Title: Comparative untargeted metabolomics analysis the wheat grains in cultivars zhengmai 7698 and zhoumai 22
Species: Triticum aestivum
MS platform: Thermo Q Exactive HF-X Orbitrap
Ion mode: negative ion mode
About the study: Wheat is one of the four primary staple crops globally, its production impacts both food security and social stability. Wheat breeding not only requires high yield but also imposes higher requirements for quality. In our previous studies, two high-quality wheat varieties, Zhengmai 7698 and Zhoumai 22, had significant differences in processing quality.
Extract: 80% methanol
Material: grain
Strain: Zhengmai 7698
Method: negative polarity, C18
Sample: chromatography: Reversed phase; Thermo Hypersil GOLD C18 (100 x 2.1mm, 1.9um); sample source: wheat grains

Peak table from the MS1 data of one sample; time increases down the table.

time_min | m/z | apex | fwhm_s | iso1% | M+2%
5.33 | 277.1229 | 3.6e6 | 5 | - | -
5.33 | 337.0909 | 3.3e6 | 5 | - | -
5.33 | 135.0442 | 3.1e6 | 7 | - | -
5.33 | 623.1627 | 2.9e6 | 5 | 35 | -
5.33 | 232.0826 | 2.8e6 | 4 | - | -
5.33 | 585.1228 | 2.8e6 | 5 | 32 | -
5.33 | 413.1093 | 2.5e6 | 6 | - | -
5.33 | 162.9817 | 2.4e6 | 23 | - | -
5.33 | 152.0107 | 2.1e6 | 5 | - | -
5.33 | 144.0446 | 2.0e6 | 8 | - | -
5.33 | 307.0862 | 1.9e6 | 6 | - | -
5.33 | 523.1649 | 1.8e6 | 5 | - | -
5.33 | 201.0765 | 1.6e6 | 11 | - | -
5.33 | 239.0560 | 1.6e6 | 14 | - | -
5.33 | 225.1131 | 1.5e6 | 6 | - | -
5.33 | 285.1346 | 1.5e6 | 23 | - | -
5.33 | 621.1003 | 1.4e6 | 4 | - | -
5.33 | 229.1080 | 1.1e6 | 28 | - | -
5.34 | 633.2046 | 3.6e6 | 5 | 26 | -
5.34 | 364.1615 | 3.5e6 | 4 | - | -
5.34 | 389.1823 | 3.4e6 | 8 | 20 | -
5.34 | 639.1939 | 1.8e6 | 7 | - | -
5.34 | 887.2837 | 1.2e6 | 7 | - | -
5.34 | 363.1204 | 1.1e6 | 5 | - | -
5.34 | 254.0648 | 1.0e6 | 4 | - | -
5.35 | 161.0812 | 5.9e6 | 5 | - | -
5.35 | 837.1866 | 2.0e6 | 5 | - | -
5.35 | 272.0237 | 1.6e6 | 5 | - | -
5.35 | 563.0890 | 1.5e6 | 5 | - | -
5.35 | 153.0913 | 1.3e6 | 14 | - | -
5.35 | 231.1238 | 1.2e6 | 15 | - | -
5.35 | 271.1189 | 1.1e6 | 13 | - | -
5.35 | 605.1726 | 1.0e6 | 11 | - | -
5.36 | 367.1036 | 3.2e6 | 5 | - | -
5.36 | 857.2740 | 3.1e6 | 5 | 44 | -
5.36 | 387.1304 | 2.7e6 | 5 | - | -
5.36 | 611.1988 | 2.2e6 | 6 | 37 | -
5.36 | 191.1073 | 2.2e6 | 9 | - | -
5.36 | 300.1090 | 2.0e6 | 5 | - | -
5.36 | 450.1020 | 1.6e6 | 5 | - | -
